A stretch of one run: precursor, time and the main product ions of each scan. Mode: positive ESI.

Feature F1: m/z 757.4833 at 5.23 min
697.5218 / 100
638.4476 / 17
514.4606 / 7
699.5264 / 5

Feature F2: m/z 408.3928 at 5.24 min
149.0227 / 100
391.2835 / 51
167.0332 / 15
279.1597 / 10
357.7528 / 5
71.0856 / 4
408.3937 / 3
261.1555 / 2
348.7454 / 2

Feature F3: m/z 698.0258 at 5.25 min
638.4515 / 100
514.4572 / 68
639.4593 / 35
515.4614 / 17
698.0187 / 6
474.4593 / 3
146.9798 / 2

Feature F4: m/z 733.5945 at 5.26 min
675.5433 / 100
184.0722 / 40
455.3114 / 15
301.1436 / 6
715.5530 / 2
715.5853 / 2

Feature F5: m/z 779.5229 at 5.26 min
697.5226 / 100
638.4473 / 29
514.4623 / 15
184.0694 / 11
719.4849 / 4
185.0780 / 3
719.2772 / 3
719.3069 / 2

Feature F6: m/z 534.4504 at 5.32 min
534.4424 / 100
88.1124 / 31
517.3338 / 10
517.3563 / 8
397.0450 / 7
439.1447 / 6
517.4976 / 4
439.2616 / 4
383.0747 / 4

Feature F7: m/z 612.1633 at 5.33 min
612.1653 / 100
281.0500 / 79
355.0705 / 77
297.0817 / 51
595.1358 / 22
223.0628 / 22
371.0989 / 11
207.0313 / 10
299.0638 / 9
373.0793 / 7
267.0001 / 4
487.0510 / 2
595.4795 / 2
373.1045 / 2
248.9909 / 2
505.0755 / 2

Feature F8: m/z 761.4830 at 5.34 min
703.5613 / 100
184.0720 / 30
723.5372 / 22
702.5623 / 16
219.1724 / 14
731.5214 / 10
688.3972 / 7
664.4713 / 7
185.0760 / 7
632.3407 / 6
540.4734 / 4
744.4498 / 4
186.0788 / 3
759.1274 / 3
724.5355 / 3
701.9771 / 2

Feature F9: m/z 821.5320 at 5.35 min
723.5441 / 100
739.5092 / 26
540.4677 / 11
184.0763 / 11
664.4695 / 10
761.4917 / 5
724.5459 / 5
701.5544 / 5
761.5165 / 4
540.4924 / 4
304.0200 / 4
219.1745 / 3
664.4993 / 3
718.3851 / 3
413.2634 / 3
790.5042 / 3
762.5126 / 3
221.1781 / 2
680.4481 / 2
786.6161 / 2
638.5567 / 2

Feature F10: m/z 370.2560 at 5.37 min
370.2547 / 100
162.9435 / 21
361.2492 / 21
262.2504 / 11
353.3535 / 10
222.0204 / 6
353.3343 / 5
353.2426 / 4
184.0693 / 4
325.3392 / 3
239.1438 / 2
118.9217 / 2
136.9363 / 2
302.1331 / 2
147.1147 / 2
88.1159 / 2
136.9278 / 2
69.0743 / 1
93.0759 / 1
86.1037 / 1
167.1421 / 1
135.1141 / 1
335.3377 / 1
252.1374 / 1
244.1626 / 1
95.0858 / 1
201.9642 / 1

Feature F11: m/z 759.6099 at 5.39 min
701.5587 / 100
184.0723 / 24

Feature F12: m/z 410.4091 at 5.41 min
59.0626 / 100
149.0253 / 64
150.0271 / 53
132.1362 / 52
393.2801 / 48
151.0261 / 44
393.3022 / 26
393.3204 / 19
168.0334 / 19
169.0363 / 17
167.0329 / 17
71.0894 / 11
88.1115 / 9
86.0981 / 6

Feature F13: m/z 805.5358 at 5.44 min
805.5448 / 100
723.5352 / 65
664.4655 / 12
540.4696 / 7
414.2709 / 7
415.2708 / 5
184.0737 / 4
642.4125 / 3
413.2635 / 3

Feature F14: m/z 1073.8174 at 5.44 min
1073.8116 / 100
723.5314 / 91
723.5787 / 28
724.5291 / 18
664.4539 / 13
1053.7687 / 11
664.4713 / 11
665.4622 / 9
1013.6494 / 8
1012.9148 / 5
675.4207 / 4
104.1095 / 3

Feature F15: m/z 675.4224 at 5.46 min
675.4218 / 100
184.0722 / 20
657.5347 / 1

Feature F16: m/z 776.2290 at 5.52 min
776.2317 / 100
371.1015 / 36
355.0704 / 30
445.1188 / 21
429.0869 / 19
741.1919 / 16
281.0504 / 13
503.1069 / 13
341.0175 / 11
297.0822 / 5
519.1368 / 5
223.0637 / 5
266.9995 / 4
389.1104 / 2
415.0375 / 2
207.0314 / 1
221.0848 / 1
147.0653 / 1
725.1602 / 1
184.0729 / 1

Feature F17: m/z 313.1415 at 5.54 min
149.0223 / 100
91.0549 / 78
313.1446 / 56
205.0882 / 36
296.2085 / 6
296.1881 / 5
239.0724 / 4
295.1902 / 3
263.2375 / 3
212.1367 / 3
123.0790 / 2
121.0266 / 2

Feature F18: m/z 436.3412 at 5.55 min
436.3375 / 100
149.0217 / 42
391.2824 / 38
279.1507 / 9
167.0334 / 8
377.1313 / 6
261.1437 / 5
419.3861 / 3
113.1354 / 2
391.3368 / 2
376.2625 / 2
261.0423 / 2
275.1618 / 2
57.0742 / 1
71.0910 / 1

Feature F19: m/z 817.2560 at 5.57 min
817.2524 / 100
59.0625 / 7
759.5861 / 6
219.1723 / 5
758.4205 / 4
711.5271 / 3
220.1765 / 3
179.1063 / 3
800.4915 / 2
800.5834 / 2
800.5263 / 2
184.0714 / 2
800.5480 / 2
185.0763 / 2
470.2259 / 2
688.3952 / 1
582.3373 / 1
759.5566 / 1
758.5845 / 1
757.3760 / 1
711.5663 / 1
582.3611 / 1
162.9546 / 1

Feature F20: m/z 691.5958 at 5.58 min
184.0722 / 100
413.2644 / 43
185.0754 / 34
186.0762 / 16
301.1414 / 14
673.5538 / 5

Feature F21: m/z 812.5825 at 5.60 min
754.5342 / 100
184.0720 / 18
753.4371 / 3
711.5322 / 3

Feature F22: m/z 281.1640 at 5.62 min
151.0275 / 100
150.0256 / 82
149.0224 / 52
281.1647 / 22
207.0891 / 19
206.0880 / 8
121.0278 / 3
122.0331 / 3
205.0842 / 3

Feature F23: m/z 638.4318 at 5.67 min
638.4305 / 100
621.3076 / 80
88.1125 / 20
509.1823 / 19
565.2462 / 12
453.1196 / 5
335.1757 / 3
279.1158 / 3
223.0497 / 2

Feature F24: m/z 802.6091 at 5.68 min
219.1736 / 100
220.1765 / 69
785.5262 / 53
729.4656 / 12
203.1423 / 5
799.9921 / 5
673.3992 / 3
567.3564 / 2
204.1454 / 2

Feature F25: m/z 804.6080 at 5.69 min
184.0731 / 100
220.1777 / 96
219.1742 / 91
787.5336 / 45
221.1807 / 41
222.1835 / 8
801.9880 / 7
731.4713 / 5

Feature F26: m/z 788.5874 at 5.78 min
730.5362 / 100
788.5912 / 69
184.0726 / 13

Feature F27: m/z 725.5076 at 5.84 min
666.4825 / 100
542.4893 / 53
723.2462 / 3

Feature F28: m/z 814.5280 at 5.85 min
756.5527 / 100
184.0730 / 11
755.4652 / 3
631.4675 / 3

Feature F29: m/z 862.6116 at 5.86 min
862.6223 / 100
844.6127 / 92
520.5079 / 80
804.5508 / 22
264.2682 / 18
538.5157 / 17
502.4984 / 11
682.5578 / 5
282.2796 / 2
700.5771 / 2
490.4980 / 2

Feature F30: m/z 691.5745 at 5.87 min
691.5679 / 100
184.0728 / 23
413.2656 / 14
301.1426 / 4
301.0778 / 1

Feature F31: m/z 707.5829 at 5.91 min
707.5853 / 100
184.0731 / 15
186.0774 / 11
185.0761 / 9
187.0790 / 3
689.5647 / 1

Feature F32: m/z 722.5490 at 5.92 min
722.5461 / 100
520.5086 / 7
693.0154 / 6
502.4977 / 5
184.0764 / 2
682.4433 / 1
462.7962 / 1
652.4171 / 1
720.3018 / 1
346.0075 / 1
280.2714 / 1
720.2313 / 1
682.4783 / 1
656.4337 / 1
185.0779 / 1

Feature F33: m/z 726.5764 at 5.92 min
667.4850 / 100
543.4934 / 53
666.4822 / 12
542.4851 / 11
724.2404 / 3

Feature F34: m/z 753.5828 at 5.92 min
753.5758 / 100
725.5601 / 45
184.0728 / 43
703.5718 / 37
726.5580 / 37
704.5776 / 27
666.4891 / 13
667.4850 / 11
619.4666 / 8
620.4681 / 6
542.4894 / 6
543.4994 / 5
744.4637 / 5
743.4565 / 5
744.4849 / 3
185.0731 / 3
727.5638 / 2
570.4587 / 2
704.6678 / 1
751.1725 / 1
598.5067 / 1
694.4622 / 1
668.5061 / 1

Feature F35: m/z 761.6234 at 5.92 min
703.5734 / 100
761.6154 / 24
184.0731 / 21

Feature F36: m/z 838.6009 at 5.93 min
780.5522 / 100
838.6066 / 20
184.0730 / 10

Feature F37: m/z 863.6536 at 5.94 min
845.6179 / 100
521.5122 / 65
603.5333 / 41
520.5085 / 23
264.2698 / 12
539.5239 / 12
265.2708 / 9
503.5024 / 7
805.5500 / 6
538.5164 / 4
502.4971 / 3
683.5687 / 2
780.5341 / 2

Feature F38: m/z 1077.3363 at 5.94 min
725.5542 / 100
1077.3368 / 82
726.5594 / 40
666.4858 / 12
667.4927 / 6
543.4924 / 3
542.4926 / 3

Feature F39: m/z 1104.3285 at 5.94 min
703.5690 / 100
725.5554 / 82
1104.3290 / 69
726.5603 / 16
780.5634 / 12
802.5486 / 12
184.0735 / 12
704.5844 / 8
666.4928 / 7
666.4724 / 7
802.5216 / 5
727.5564 / 3
779.5280 / 3
727.5378 / 2

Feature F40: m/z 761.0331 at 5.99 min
703.5740 / 100
761.0358 / 97
184.0728 / 28
524.3121 / 4
478.3291 / 3
632.9164 / 2
597.4855 / 2

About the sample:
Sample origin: Homo sapiens
Time: 12 months
Treatment: subcutaneous leptin
Method: positive mode QTOF
Clinical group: fatty liver disease (NAFLD)
Material: serum
Title: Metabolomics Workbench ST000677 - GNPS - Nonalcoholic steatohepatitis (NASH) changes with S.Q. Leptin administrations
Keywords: Metabolomics Workbench, ST000677, MS analysis
